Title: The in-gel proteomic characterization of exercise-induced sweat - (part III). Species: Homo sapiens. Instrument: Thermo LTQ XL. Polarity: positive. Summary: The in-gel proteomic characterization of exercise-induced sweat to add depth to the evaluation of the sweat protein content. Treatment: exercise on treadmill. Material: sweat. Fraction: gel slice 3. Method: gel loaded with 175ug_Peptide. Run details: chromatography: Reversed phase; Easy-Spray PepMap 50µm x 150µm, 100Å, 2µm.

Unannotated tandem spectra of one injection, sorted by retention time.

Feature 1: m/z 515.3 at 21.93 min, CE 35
m/z (Th) | 158.0 | 175.1 | 208.1 | 214.1 | 224.5 | 225.2 | 242.0 | 257.2 | 271.1 | 274.2 | 324.3 | 325.3 | 341.1 | 367.2 | 368.2 | 382.3 | 384.6 | 385.4 | 400.7 | 402.2 | 420.4 | 421.1 | 421.9 | 453.6 | 463.4 | 469.4 | 470.8 | 471.7 | 473.3 | 479.2 | 480.3 | 481.3 | 496.5 | 497.4 | 498.4 | 506.5
int | 12 | 51 | 5 | 7 | 3 | 12 | 45 | 67 | 10 | 24 | 6 | 4 | 15 | 13 | 9 | 5 | 4 | 10 | 6 | 8 | 5 | 7 | 7 | 4 | 7 | 5 | 8 | 4 | 8 | 7 | 35 | 62 | 33 | 70 | 100 | 3

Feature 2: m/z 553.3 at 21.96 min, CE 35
m/z (Th) | 396.1 | 397.2 | 422.3 | 424.8 | 434.4 | 438.3 | 439.1 | 458.8 | 459.8 | 468.2 | 482.2 | 490.8 | 491.5 | 492.7 | 493.3 | 494.1 | 495.4 | 505.4 | 507.0 | 508.0 | 508.9 | 509.7 | 510.9 | 511.7 | 516.9 | 518.2 | 522.4 | 524.8 | 526.2 | 532.8 | 534.1 | 534.9 | 535.5 | 536.3 | 543.9 | 553.0
int | 4 | 3 | 30 | 3 | 2 | 22 | 5 | 10 | 9 | 3 | 3 | 2 | 3 | 9 | 100 | 2 | 2 | 3 | 3 | 5 | 4 | 8 | 4 | 7 | 8 | 27 | 2 | 4 | 3 | 7 | 11 | 62 | 11 | 46 | 8 | 7

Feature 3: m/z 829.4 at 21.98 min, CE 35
m/z (Th) | 295.6 | 313.0 | 388.1 | 406.1 | 424.2 | 442.1 | 510.4 | 527.2 | 537.4 | 555.3 | 589.4 | 603.4 | 622.0 | 640.9 | 682.9 | 692.9 | 701.5 | 714.7 | 715.6 | 734.8 | 735.9 | 769.3 | 772.3 | 782.3 | 784.3 | 785.6 | 791.5 | 793.0 | 797.9 | 808.5 | 809.2 | 810.5 | 811.5 | 812.5 | 813.7 | 829.6
int | 7 | 14 | 8 | 8 | 45 | 49 | 5 | 8 | 7 | 49 | 23 | 30 | 6 | 6 | 10 | 11 | 5 | 25 | 18 | 21 | 6 | 12 | 6 | 9 | 11 | 6 | 7 | 32 | 6 | 7 | 14 | 100 | 96 | 38 | 5 | 6

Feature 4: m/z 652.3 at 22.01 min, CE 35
m/z (Th) | 478.2 | 537.8 | 556.0 | 557.8 | 558.9 | 574.0 | 592.3 | 606.0 | 607.7 | 613.7 | 615.7 | 616.5 | 617.5 | 624.0 | 631.7 | 633.4 | 634.3 | 635.4 | 642.8
int | 7 | 15 | 3 | 8 | 7 | 2 | 6 | 3 | 2 | 3 | 6 | 5 | 3 | 2 | 4 | 21 | 100 | 7 | 2

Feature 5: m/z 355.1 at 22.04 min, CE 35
m/z (Th) | 225.2 | 240.1 | 255.0 | 260.8 | 267.0 | 284.4 | 285.1 | 309.1 | 310.4 | 311.1 | 314.0 | 326.6 | 327.4 | 335.0 | 336.3 | 337.0 | 338.0 | 338.9 | 345.4 | 354.8
int | 3 | 3 | 2 | 2 | 100 | 6 | 9 | 5 | 2 | 4 | 2 | 3 | 4 | 5 | 12 | 70 | 10 | 5 | 2 | 9

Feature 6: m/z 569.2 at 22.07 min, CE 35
m/z (Th) | 395.2 | 433.0 | 441.7 | 453.8 | 455.0 | 456.3 | 474.9 | 475.8 | 492.8 | 496.8 | 507.0 | 508.5 | 509.3 | 516.6 | 522.8 | 525.2 | 526.0 | 532.9 | 534.1 | 539.2 | 541.0 | 542.5 | 547.7 | 548.9 | 550.1 | 551.0 | 551.9 | 553.2 | 559.2 | 560.0 | 560.7
int | 3 | 4 | 2 | 2 | 10 | 3 | 12 | 6 | 3 | 2 | 6 | 16 | 100 | 3 | 2 | 8 | 3 | 10 | 4 | 5 | 2 | 3 | 2 | 6 | 8 | 79 | 24 | 2 | 7 | 2 | 3

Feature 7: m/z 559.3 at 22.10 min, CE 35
m/z (Th) | 303.3 | 318.3 | 412.3 | 440.2 | 444.9 | 464.3 | 465.0 | 465.9 | 479.3 | 481.8 | 482.5 | 497.2 | 499.3 | 515.0 | 517.3 | 521.1 | 522.8 | 524.0 | 528.0 | 538.9 | 539.8 | 540.8 | 541.8 | 550.7 | 559.7
int | 2 | 2 | 3 | 9 | 3 | 2 | 6 | 5 | 6 | 3 | 3 | 2 | 100 | 3 | 8 | 4 | 5 | 4 | 3 | 4 | 4 | 34 | 26 | 3 | 2

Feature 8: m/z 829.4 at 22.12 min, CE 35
m/z (Th) | 313.1 | 388.4 | 406.1 | 424.2 | 442.2 | 483.2 | 537.3 | 555.3 | 589.2 | 603.4 | 683.4 | 714.9 | 716.4 | 735.0 | 735.9 | 756.7 | 764.4 | 765.6 | 769.3 | 783.1 | 784.3 | 785.0 | 790.9 | 791.7 | 792.9 | 794.6 | 797.4 | 798.7 | 801.3 | 809.1 | 810.6 | 811.4 | 812.5 | 813.8 | 817.0 | 818.1
int | 9 | 13 | 6 | 31 | 37 | 9 | 6 | 39 | 13 | 29 | 9 | 30 | 10 | 20 | 6 | 9 | 10 | 7 | 20 | 14 | 9 | 7 | 9 | 6 | 16 | 10 | 7 | 6 | 6 | 18 | 69 | 100 | 51 | 7 | 8 | 8

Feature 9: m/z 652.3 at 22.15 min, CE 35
m/z (Th) | 478.2 | 537.7 | 557.7 | 558.9 | 590.8 | 592.3 | 607.5 | 609.2 | 616.0 | 617.1 | 632.0 | 633.2 | 634.2 | 635.3 | 642.6
int | 7 | 9 | 4 | 4 | 2 | 3 | 2 | 4 | 5 | 2 | 4 | 6 | 100 | 5 | 6

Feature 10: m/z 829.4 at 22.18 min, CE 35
m/z (Th) | 313.0 | 388.4 | 424.1 | 442.1 | 516.3 | 555.3 | 589.4 | 603.4 | 655.5 | 692.4 | 693.3 | 696.4 | 714.3 | 714.9 | 715.9 | 732.7 | 735.2 | 749.8 | 763.4 | 764.3 | 769.1 | 782.7 | 785.9 | 790.8 | 793.0 | 794.1 | 795.0 | 799.3 | 800.6 | 807.2 | 808.8 | 810.0 | 810.6 | 811.4 | 812.4 | 813.5
int | 4 | 7 | 20 | 35 | 5 | 31 | 13 | 32 | 4 | 8 | 7 | 8 | 7 | 23 | 6 | 6 | 9 | 6 | 6 | 6 | 11 | 7 | 5 | 9 | 22 | 6 | 5 | 5 | 5 | 4 | 10 | 10 | 60 | 100 | 33 | 5

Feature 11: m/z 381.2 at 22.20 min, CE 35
m/z (Th) | 179.1 | 247.0 | 264.2 | 266.2 | 270.2 | 282.1 | 286.8 | 287.9 | 321.2 | 322.5 | 323.4 | 335.2 | 336.2 | 337.2 | 338.2 | 339.9 | 345.0 | 345.9 | 351.2 | 352.5 | 353.4 | 360.9 | 362.4 | 363.1 | 364.0 | 371.9
int | 5 | 3 | 6 | 4 | 2 | 34 | 7 | 3 | 2 | 4 | 3 | 7 | 4 | 4 | 9 | 3 | 5 | 2 | 13 | 5 | 21 | 4 | 13 | 100 | 22 | 4

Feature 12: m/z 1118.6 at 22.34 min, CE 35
m/z (Th) | 898.6 | 1003.5 | 1004.2 | 1036.8 | 1054.8 | 1069.6 | 1078.6 | 1079.5 | 1082.1 | 1090.6 | 1099.8 | 1100.6
int | 3 | 3 | 4 | 2 | 100 | 3 | 2 | 3 | 5 | 4 | 16 | 10

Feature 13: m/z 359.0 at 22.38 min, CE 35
m/z (Th) | 249.9 | 264.9 | 287.2 | 296.6 | 313.3 | 315.1 | 322.8 | 331.0 | 332.1 | 338.9 | 340.8 | 341.9 | 358.7
int | 2 | 4 | 2 | 2 | 3 | 4 | 3 | 5 | 3 | 3 | 100 | 13 | 11

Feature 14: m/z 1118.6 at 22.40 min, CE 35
m/z (Th) | 853.8 | 898.2 | 982.2 | 1004.2 | 1036.8 | 1054.6 | 1070.9 | 1081.8 | 1099.6 | 1100.7
int | 2 | 3 | 2 | 5 | 4 | 100 | 2 | 5 | 8 | 11

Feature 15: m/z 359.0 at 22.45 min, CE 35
m/z (Th) | 175.1 | 264.9 | 268.2 | 269.9 | 278.8 | 300.7 | 313.2 | 315.2 | 316.1 | 317.9 | 320.8 | 323.1 | 327.0 | 330.2 | 331.0 | 331.9 | 338.9 | 340.9 | 342.0 | 358.7
int | 4 | 6 | 2 | 4 | 2 | 3 | 3 | 4 | 4 | 3 | 2 | 5 | 3 | 5 | 7 | 3 | 8 | 100 | 11 | 13

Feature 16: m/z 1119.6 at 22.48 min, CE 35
m/z (Th) | 678.1 | 915.6 | 983.8 | 1004.9 | 1036.4 | 1037.4 | 1052.1 | 1054.7 | 1055.8 | 1057.5 | 1058.5 | 1059.3 | 1080.9 | 1083.3 | 1096.6 | 1099.8 | 1101.0 | 1101.9 | 1103.0
int | 2 | 2 | 4 | 4 | 2 | 4 | 3 | 100 | 53 | 3 | 2 | 3 | 3 | 3 | 3 | 5 | 14 | 7 | 2

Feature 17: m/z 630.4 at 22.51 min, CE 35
m/z (Th) | 200.0 | 227.9 | 341.4 | 386.3 | 516.0 | 536.0 | 537.0 | 568.0 | 570.1 | 578.3 | 583.6 | 586.2 | 588.0 | 592.1 | 593.3 | 594.0 | 595.3 | 596.3 | 600.2 | 611.6 | 612.7 | 613.4 | 620.8 | 621.6
int | 2 | 4 | 4 | 7 | 10 | 4 | 2 | 2 | 3 | 2 | 2 | 5 | 2 | 4 | 3 | 7 | 8 | 3 | 2 | 34 | 34 | 100 | 3 | 2

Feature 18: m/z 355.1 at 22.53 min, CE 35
m/z (Th) | 223.1 | 227.1 | 229.9 | 241.1 | 257.2 | 260.9 | 266.9 | 269.0 | 274.8 | 283.0 | 284.2 | 285.0 | 308.1 | 309.1 | 310.3 | 311.2 | 312.1 | 313.3 | 314.0 | 318.6 | 319.6 | 320.5 | 327.1 | 334.8 | 336.3 | 337.0 | 337.9 | 338.8 | 354.8
int | 3 | 2 | 3 | 3 | 3 | 5 | 100 | 2 | 3 | 4 | 6 | 9 | 2 | 3 | 5 | 6 | 2 | 2 | 2 | 2 | 3 | 2 | 5 | 3 | 21 | 87 | 14 | 7 | 11

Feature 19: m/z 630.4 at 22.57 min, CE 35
m/z (Th) | 200.1 | 341.2 | 386.2 | 515.8 | 516.8 | 535.7 | 536.7 | 568.5 | 570.1 | 585.6 | 586.6 | 593.5 | 594.4 | 595.5 | 596.5 | 603.0 | 611.2 | 612.0 | 613.2 | 621.0
int | 3 | 3 | 7 | 10 | 2 | 4 | 3 | 2 | 3 | 3 | 2 | 4 | 4 | 3 | 2 | 3 | 8 | 34 | 100 | 4

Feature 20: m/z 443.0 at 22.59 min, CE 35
m/z (Th) | 199.3 | 200.1 | 232.0 | 265.1 | 266.0 | 314.2 | 323.1 | 329.0 | 336.1 | 348.9 | 355.0 | 367.0 | 370.5 | 379.4 | 381.0 | 382.8 | 396.4 | 397.0 | 397.9 | 398.9 | 400.1 | 402.1 | 406.7 | 407.5 | 413.1 | 414.3 | 415.2 | 417.8 | 420.8 | 422.8 | 424.1 | 424.9 | 426.0 | 427.1 | 433.9 | 442.8
int | 2 | 8 | 3 | 6 | 32 | 3 | 6 | 6 | 7 | 15 | 3 | 2 | 3 | 3 | 6 | 3 | 2 | 5 | 5 | 13 | 7 | 4 | 6 | 3 | 4 | 3 | 5 | 2 | 2 | 11 | 34 | 100 | 25 | 2 | 5 | 11

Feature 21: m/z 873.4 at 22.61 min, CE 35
m/z (Th) | 418.3 | 533.2 | 595.2 | 612.4 | 629.6 | 695.3 | 712.5 | 723.6 | 740.5 | 744.9 | 757.4 | 758.6 | 759.7 | 778.8 | 797.0 | 809.5 | 813.6 | 821.9 | 826.4 | 827.4 | 828.1 | 829.2 | 831.1 | 836.8 | 837.9 | 838.6 | 839.7 | 840.7 | 845.0 | 850.1 | 851.2 | 852.2 | 853.2 | 854.3 | 855.4 | 856.5
int | 19 | 2 | 5 | 14 | 3 | 3 | 9 | 7 | 18 | 3 | 2 | 28 | 5 | 4 | 3 | 4 | 7 | 2 | 3 | 2 | 2 | 3 | 3 | 6 | 5 | 2 | 4 | 3 | 3 | 4 | 2 | 4 | 6 | 13 | 35 | 100

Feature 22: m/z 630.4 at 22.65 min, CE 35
m/z (Th) | 385.5 | 386.3 | 515.8 | 535.9 | 536.7 | 570.1 | 584.0 | 586.1 | 592.0 | 593.8 | 595.2 | 599.4 | 610.0 | 611.3 | 612.0 | 613.3 | 620.9 | 630.3
int | 2 | 8 | 7 | 5 | 3 | 4 | 2 | 4 | 2 | 7 | 7 | 2 | 3 | 6 | 39 | 100 | 3 | 2

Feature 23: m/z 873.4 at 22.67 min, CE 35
m/z (Th) | 368.3 | 401.3 | 418.3 | 533.4 | 567.3 | 595.3 | 612.4 | 613.5 | 629.3 | 646.3 | 702.1 | 712.5 | 723.1 | 723.8 | 727.2 | 736.9 | 740.5 | 758.6 | 759.6 | 777.6 | 813.2 | 814.0 | 818.9 | 826.3 | 827.2 | 829.0 | 836.7 | 838.5 | 839.5 | 843.3 | 846.2 | 853.6 | 854.8 | 855.6 | 856.5 | 857.3
int | 3 | 4 | 22 | 3 | 3 | 6 | 18 | 3 | 3 | 3 | 3 | 13 | 3 | 5 | 3 | 5 | 22 | 43 | 8 | 3 | 8 | 4 | 4 | 3 | 4 | 6 | 8 | 6 | 7 | 8 | 3 | 14 | 39 | 58 | 100 | 5

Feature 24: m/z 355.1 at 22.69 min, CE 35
m/z (Th) | 240.4 | 261.0 | 267.1 | 282.7 | 284.0 | 284.9 | 295.8 | 310.1 | 311.0 | 313.1 | 313.9 | 319.0 | 327.1 | 335.0 | 336.9 | 337.9 | 339.0 | 354.8
int | 3 | 4 | 100 | 5 | 7 | 13 | 2 | 4 | 6 | 2 | 3 | 4 | 6 | 3 | 92 | 12 | 5 | 8

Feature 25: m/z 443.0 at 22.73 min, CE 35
m/z (Th) | 155.9 | 200.0 | 216.1 | 232.0 | 265.0 | 266.0 | 267.1 | 297.2 | 306.9 | 323.1 | 329.0 | 336.1 | 349.0 | 349.7 | 359.0 | 367.0 | 382.3 | 384.2 | 397.3 | 398.2 | 399.1 | 400.4 | 401.6 | 406.1 | 407.0 | 408.0 | 412.4 | 413.2 | 414.3 | 415.1 | 424.1 | 425.0 | 426.0 | 427.7 | 434.3 | 442.8
int | 5 | 25 | 4 | 6 | 10 | 48 | 5 | 3 | 3 | 10 | 4 | 9 | 13 | 4 | 3 | 6 | 5 | 4 | 8 | 5 | 15 | 7 | 8 | 6 | 11 | 4 | 4 | 3 | 4 | 5 | 50 | 100 | 46 | 3 | 3 | 10

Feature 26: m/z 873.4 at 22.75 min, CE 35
m/z (Th) | 368.1 | 418.3 | 533.3 | 569.4 | 584.6 | 612.3 | 712.5 | 723.3 | 737.5 | 740.5 | 741.4 | 745.5 | 758.1 | 758.8 | 759.7 | 776.6 | 778.8 | 779.7 | 795.2 | 813.1 | 813.8 | 815.9 | 828.7 | 829.5 | 834.5 | 836.6 | 837.3 | 838.3 | 839.5 | 843.1 | 845.6 | 853.0 | 854.2 | 854.8 | 855.6 | 856.5
int | 3 | 26 | 3 | 3 | 3 | 17 | 9 | 5 | 4 | 22 | 5 | 3 | 6 | 24 | 3 | 4 | 4 | 3 | 3 | 7 | 5 | 4 | 3 | 5 | 3 | 4 | 7 | 6 | 5 | 7 | 3 | 7 | 12 | 24 | 44 | 100

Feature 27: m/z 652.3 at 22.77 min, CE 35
m/z (Th) | 478.3 | 517.0 | 537.9 | 538.9 | 557.8 | 558.8 | 574.0 | 588.8 | 592.3 | 606.9 | 608.2 | 609.1 | 613.8 | 615.6 | 616.6 | 617.6 | 621.5 | 631.7 | 633.4 | 634.4 | 635.2 | 642.9
int | 14 | 2 | 13 | 2 | 6 | 8 | 3 | 2 | 2 | 3 | 3 | 3 | 3 | 8 | 7 | 3 | 3 | 4 | 25 | 100 | 11 | 7

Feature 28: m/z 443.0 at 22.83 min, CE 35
m/z (Th) | 155.9 | 200.1 | 232.0 | 265.0 | 266.0 | 313.5 | 323.1 | 327.4 | 331.7 | 336.2 | 337.4 | 342.2 | 349.0 | 353.1 | 355.1 | 363.4 | 366.4 | 381.5 | 382.2 | 384.1 | 385.1 | 394.7 | 398.0 | 398.9 | 400.1 | 404.2 | 406.9 | 412.2 | 413.2 | 415.1 | 423.0 | 424.0 | 424.9 | 426.0 | 433.4 | 442.8
int | 2 | 13 | 5 | 8 | 48 | 4 | 4 | 3 | 2 | 6 | 2 | 2 | 8 | 2 | 2 | 2 | 2 | 3 | 3 | 4 | 3 | 4 | 3 | 5 | 5 | 3 | 12 | 2 | 2 | 5 | 6 | 25 | 100 | 26 | 5 | 16

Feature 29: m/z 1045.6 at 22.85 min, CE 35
m/z (Th) | 408.0 | 497.4 | 503.1 | 521.4 | 573.0 | 583.9 | 590.4 | 634.4 | 698.4 | 741.4 | 758.4 | 766.6 | 810.4 | 827.6 | 828.5 | 845.6 | 914.4 | 931.1 | 932.5 | 980.4 | 981.4 | 983.6 | 984.7 | 985.6 | 992.7 | 997.5 | 998.7 | 1001.6 | 1009.5 | 1010.6 | 1011.7 | 1015.5 | 1021.4 | 1026.9 | 1027.7 | 1028.8
int | 4 | 3 | 4 | 10 | 4 | 3 | 3 | 4 | 4 | 6 | 15 | 4 | 3 | 5 | 4 | 5 | 3 | 3 | 3 | 3 | 3 | 4 | 4 | 3 | 3 | 9 | 5 | 26 | 16 | 13 | 4 | 38 | 4 | 12 | 100 | 26

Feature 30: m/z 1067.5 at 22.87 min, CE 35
m/z (Th) | 806.6 | 807.6 | 823.6 | 824.5 | 849.7 | 867.4 | 875.8 | 881.6 | 893.5 | 911.5 | 953.0 | 993.7 | 1005.6 | 1006.7 | 1007.7 | 1019.5 | 1020.8 | 1023.0 | 1023.7 | 1031.1 | 1032.2 | 1037.5 | 1047.2 | 1048.4 | 1049.6 | 1050.6
int | 3 | 2 | 2 | 3 | 2 | 11 | 3 | 5 | 16 | 100 | 2 | 6 | 6 | 3 | 10 | 4 | 3 | 10 | 42 | 8 | 3 | 13 | 3 | 12 | 62 | 5

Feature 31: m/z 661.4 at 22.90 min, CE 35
m/z (Th) | 359.4 | 380.4 | 472.3 | 525.0 | 546.9 | 547.9 | 564.6 | 566.8 | 567.8 | 582.5 | 583.6 | 598.8 | 599.7 | 600.8 | 608.2 | 614.8 | 615.9 | 616.8 | 617.6 | 624.1 | 625.2 | 626.3 | 627.4 | 630.9 | 631.7 | 633.2 | 641.1 | 642.1 | 642.8 | 643.5 | 644.3 | 646.6 | 650.9 | 651.8 | 652.5 | 661.7
int | 5 | 5 | 8 | 6 | 18 | 5 | 6 | 14 | 9 | 7 | 5 | 6 | 5 | 6 | 6 | 14 | 9 | 5 | 32 | 13 | 19 | 12 | 10 | 8 | 8 | 8 | 8 | 20 | 72 | 100 | 46 | 6 | 5 | 12 | 5 | 5

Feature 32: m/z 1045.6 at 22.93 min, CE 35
m/z (Th) | 391.1 | 452.2 | 489.4 | 503.1 | 504.2 | 521.1 | 539.4 | 566.3 | 590.2 | 634.3 | 652.3 | 698.4 | 741.1 | 741.7 | 749.3 | 758.4 | 767.4 | 784.4 | 810.4 | 827.5 | 828.6 | 845.5 | 930.7 | 983.7 | 985.6 | 991.8 | 992.6 | 997.6 | 998.8 | 1001.7 | 1009.6 | 1010.6 | 1011.6 | 1015.6 | 1027.6 | 1028.7
int | 2 | 4 | 4 | 5 | 3 | 6 | 4 | 3 | 5 | 6 | 3 | 3 | 6 | 7 | 2 | 14 | 2 | 3 | 3 | 4 | 5 | 7 | 3 | 6 | 3 | 2 | 4 | 11 | 4 | 31 | 15 | 6 | 4 | 38 | 100 | 40

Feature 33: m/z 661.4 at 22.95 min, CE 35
m/z (Th) | 359.1 | 380.3 | 472.2 | 546.8 | 548.0 | 566.8 | 567.7 | 572.5 | 582.3 | 590.3 | 599.1 | 600.4 | 601.3 | 609.3 | 614.9 | 616.8 | 617.4 | 619.0 | 623.7 | 624.9 | 625.8 | 626.5 | 627.3 | 629.7 | 630.5 | 631.5 | 633.5 | 636.7 | 640.9 | 642.0 | 642.7 | 643.4 | 644.3 | 646.3 | 650.8 | 652.0
int | 7 | 5 | 8 | 10 | 4 | 9 | 6 | 5 | 12 | 4 | 8 | 4 | 6 | 4 | 8 | 4 | 27 | 5 | 4 | 12 | 9 | 7 | 9 | 4 | 5 | 8 | 4 | 6 | 12 | 8 | 54 | 100 | 51 | 4 | 4 | 13

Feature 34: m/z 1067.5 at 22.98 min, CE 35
m/z (Th) | 823.6 | 849.4 | 867.1 | 867.7 | 881.3 | 893.5 | 911.5 | 975.9 | 989.6 | 993.6 | 1005.0 | 1005.7 | 1007.5 | 1008.4 | 1019.6 | 1023.0 | 1023.6 | 1024.4 | 1030.4 | 1031.6 | 1035.3 | 1037.6 | 1040.1 | 1047.7 | 1048.5 | 1049.5 | 1050.6
int | 3 | 2 | 3 | 12 | 5 | 15 | 100 | 2 | 2 | 2 | 4 | 6 | 17 | 2 | 5 | 7 | 44 | 2 | 4 | 5 | 2 | 20 | 2 | 3 | 4 | 57 | 5

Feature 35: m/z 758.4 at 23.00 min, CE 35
m/z (Th) | 480.2 | 566.2 | 622.1 | 643.4 | 644.2 | 663.6 | 664.6 | 680.4 | 686.0 | 694.0 | 694.7 | 697.7 | 698.5 | 703.9 | 705.3 | 706.3 | 710.3 | 712.3 | 713.4 | 714.4 | 716.4 | 719.7 | 722.1 | 723.0 | 723.7 | 724.5 | 727.9 | 728.6 | 735.4 | 737.1 | 738.5 | 739.7 | 740.6 | 741.4 | 747.9 | 749.1
int | 5 | 10 | 6 | 18 | 17 | 8 | 7 | 5 | 8 | 5 | 37 | 8 | 11 | 5 | 5 | 5 | 10 | 8 | 9 | 24 | 8 | 8 | 29 | 5 | 11 | 6 | 10 | 5 | 6 | 8 | 11 | 100 | 88 | 58 | 8 | 14

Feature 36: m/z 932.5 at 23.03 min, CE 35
m/z (Th) | 489.6 | 497.3 | 573.4 | 600.7 | 662.2 | 681.6 | 724.7 | 741.4 | 758.3 | 803.6 | 817.6 | 818.4 | 827.4 | 838.5 | 845.8 | 867.0 | 868.3 | 869.4 | 870.4 | 872.4 | 883.0 | 884.5 | 885.7 | 886.8 | 888.4 | 895.5 | 896.5 | 897.6 | 899.7 | 902.3 | 908.7 | 911.8 | 912.6 | 913.6 | 914.4 | 915.5
int | 4 | 4 | 4 | 4 | 4 | 3 | 3 | 4 | 9 | 3 | 12 | 16 | 5 | 4 | 7 | 4 | 4 | 4 | 5 | 7 | 5 | 7 | 4 | 4 | 23 | 13 | 11 | 8 | 6 | 20 | 5 | 6 | 4 | 8 | 100 | 25

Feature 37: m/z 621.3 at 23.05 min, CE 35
m/z (Th) | 380.2 | 394.1 | 451.3 | 491.1 | 492.5 | 506.8 | 508.2 | 516.6 | 526.9 | 527.9 | 557.0 | 558.1 | 559.1 | 569.1 | 574.8 | 575.6 | 576.6 | 577.7 | 579.8 | 582.4 | 584.6 | 585.5 | 586.5 | 590.4 | 591.4 | 593.7 | 598.9 | 600.0 | 601.0 | 602.2 | 603.2 | 604.3 | 605.0 | 605.7 | 611.1 | 611.9
int | 9 | 5 | 24 | 24 | 2 | 11 | 3 | 2 | 7 | 3 | 2 | 5 | 3 | 3 | 2 | 5 | 5 | 5 | 3 | 3 | 7 | 6 | 10 | 7 | 4 | 3 | 8 | 3 | 5 | 10 | 100 | 15 | 2 | 2 | 4 | 10

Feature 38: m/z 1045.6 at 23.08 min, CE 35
m/z (Th) | 408.1 | 489.2 | 503.4 | 521.2 | 539.2 | 572.4 | 584.2 | 590.4 | 616.3 | 634.5 | 652.3 | 680.5 | 698.4 | 741.3 | 758.5 | 810.3 | 827.4 | 828.5 | 845.5 | 853.8 | 930.5 | 931.5 | 980.6 | 983.6 | 997.5 | 998.6 | 1000.8 | 1001.5 | 1009.5 | 1010.4 | 1011.6 | 1015.0 | 1015.7 | 1024.9 | 1027.6 | 1028.7
int | 3 | 2 | 3 | 8 | 4 | 2 | 2 | 3 | 3 | 5 | 3 | 3 | 3 | 8 | 17 | 3 | 4 | 4 | 6 | 3 | 2 | 3 | 2 | 5 | 7 | 7 | 4 | 21 | 12 | 6 | 5 | 3 | 32 | 3 | 100 | 37

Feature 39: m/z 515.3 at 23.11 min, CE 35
m/z (Th) | 158.1 | 175.1 | 214.1 | 225.2 | 242.1 | 257.2 | 271.3 | 274.2 | 341.1 | 367.1 | 368.2 | 382.1 | 383.2 | 385.3 | 400.9 | 402.1 | 420.8 | 421.6 | 455.2 | 463.3 | 469.5 | 470.3 | 471.0 | 472.2 | 473.4 | 478.9 | 480.2 | 481.4 | 484.8 | 486.2 | 496.2 | 497.1 | 498.3 | 499.3 | 505.7 | 506.5
int | 6 | 21 | 5 | 9 | 15 | 28 | 7 | 10 | 14 | 10 | 6 | 5 | 5 | 9 | 7 | 5 | 12 | 8 | 5 | 11 | 6 | 4 | 9 | 4 | 6 | 14 | 32 | 36 | 5 | 8 | 15 | 100 | 95 | 5 | 6 | 7

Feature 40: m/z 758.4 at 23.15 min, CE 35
m/z (Th) | 480.4 | 548.7 | 566.4 | 586.4 | 601.3 | 622.9 | 628.0 | 643.8 | 644.8 | 663.8 | 664.8 | 685.3 | 686.0 | 694.4 | 695.1 | 696.2 | 697.5 | 698.4 | 700.6 | 711.8 | 712.8 | 714.1 | 714.8 | 721.8 | 722.6 | 723.5 | 724.5 | 725.4 | 726.4 | 730.1 | 738.1 | 739.2 | 739.9 | 740.5 | 741.4 | 747.8
int | 12 | 10 | 11 | 10 | 9 | 16 | 11 | 47 | 19 | 19 | 13 | 9 | 10 | 25 | 13 | 9 | 14 | 37 | 15 | 16 | 16 | 27 | 26 | 37 | 22 | 13 | 11 | 9 | 14 | 12 | 23 | 49 | 70 | 98 | 100 | 8
